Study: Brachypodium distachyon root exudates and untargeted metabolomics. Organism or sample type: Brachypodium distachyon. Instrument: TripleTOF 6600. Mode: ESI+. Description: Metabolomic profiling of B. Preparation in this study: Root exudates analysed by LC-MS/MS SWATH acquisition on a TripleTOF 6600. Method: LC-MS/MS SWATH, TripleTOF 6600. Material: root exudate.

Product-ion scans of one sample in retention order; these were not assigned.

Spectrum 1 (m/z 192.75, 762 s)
56.0495 | 9; 70.0645 | 24; 86.0599 | 6; 100.0746 | 100; 108.0104 | 8
114.0896 | 59; 118.0631 | 15; 118.9235 | 8; 152.0363 | 17; 189.9824 | 15

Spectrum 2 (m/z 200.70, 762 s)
57.9337 | 46; 100.0748 | 100; 101.0782 | 78; 118.0639 | 43; 120.9224 | 40
135.9454 | 71; 136.0592 | 35; 146.0571 | 47; 197.0638 | 97; 198.0572 | 62

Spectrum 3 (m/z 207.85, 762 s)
114.0907 | 13; 115.0528 | 27; 117.0567 | 23; 118.0630 | 100; 132.0784 | 17
143.0704 | 26; 144.0777 | 24; 146.0577 | 79; 174.0043 | 45; 188.0655 | 21

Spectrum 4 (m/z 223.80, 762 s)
103.0041 | 63; 114.0902 | 100; 120.0796 | 15; 130.9588 | 14; 142.9881 | 21
146.9933 | 41; 174.0039 | 18; 196.0610 | 18; 205.9511 | 12; 218.0308 | 27

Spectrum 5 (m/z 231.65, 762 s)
70.0642 | 56; 72.0799 | 81; 74.9294 | 100; 84.0435 | 56; 86.0959 | 46
114.0893 | 62; 116.0682 | 77; 152.0356 | 40; 152.9437 | 92; 189.9821 | 42

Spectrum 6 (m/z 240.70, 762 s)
114.0902 | 12; 148.9604 | 87; 149.9626 | 13; 150.9581 | 10; 163.9842 | 100
164.9859 | 13; 165.9807 | 19; 174.0045 | 11; 196.0609 | 46; 218.0305 | 32

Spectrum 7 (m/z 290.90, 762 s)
86.0958 | 27; 120.0795 | 100; 133.9467 | 20; 164.0910 | 39; 166.0848 | 32
196.0618 | 46; 199.0535 | 22; 203.9843 | 40; 205.9826 | 28; 218.0348 | 60

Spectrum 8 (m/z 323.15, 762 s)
114.0898 | 12; 152.9425 | 12; 163.9840 | 12; 179.9624 | 12; 196.0615 | 100
203.9848 | 11; 218.0318 | 24; 234.0081 | 14; 250.0463 | 13; 251.9812 | 15

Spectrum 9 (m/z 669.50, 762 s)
86.0961 | 34; 120.0794 | 27; 196.0618 | 100; 199.1782 | 23; 218.0394 | 29
234.0157 | 50; 374.2235 | 27; 413.0849 | 34; 429.0644 | 21; 434.1961 | 21

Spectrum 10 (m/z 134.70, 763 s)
50.9721 | 36; 58.9875 | 100; 62.9896 | 87; 72.9367 | 25; 73.9737 | 13
74.9776 | 40; 81.9899 | 19; 82.9918 | 60; 86.9564 | 12; 102.9680 | 12

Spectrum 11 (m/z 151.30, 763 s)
55.9337 | 21; 57.9344 | 30; 59.9296 | 24; 61.0100 | 12; 62.9885 | 14
72.9362 | 100; 87.9040 | 14; 102.9277 | 19; 102.9849 | 13; 135.0292 | 13

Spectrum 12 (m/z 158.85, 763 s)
58.0642 | 7; 61.0100 | 16; 62.0172 | 9; 62.9892 | 9; 63.9973 | 60
79.0205 | 100; 102.9263 | 7; 116.9701 | 9; 119.9163 | 9; 124.0052 | 14
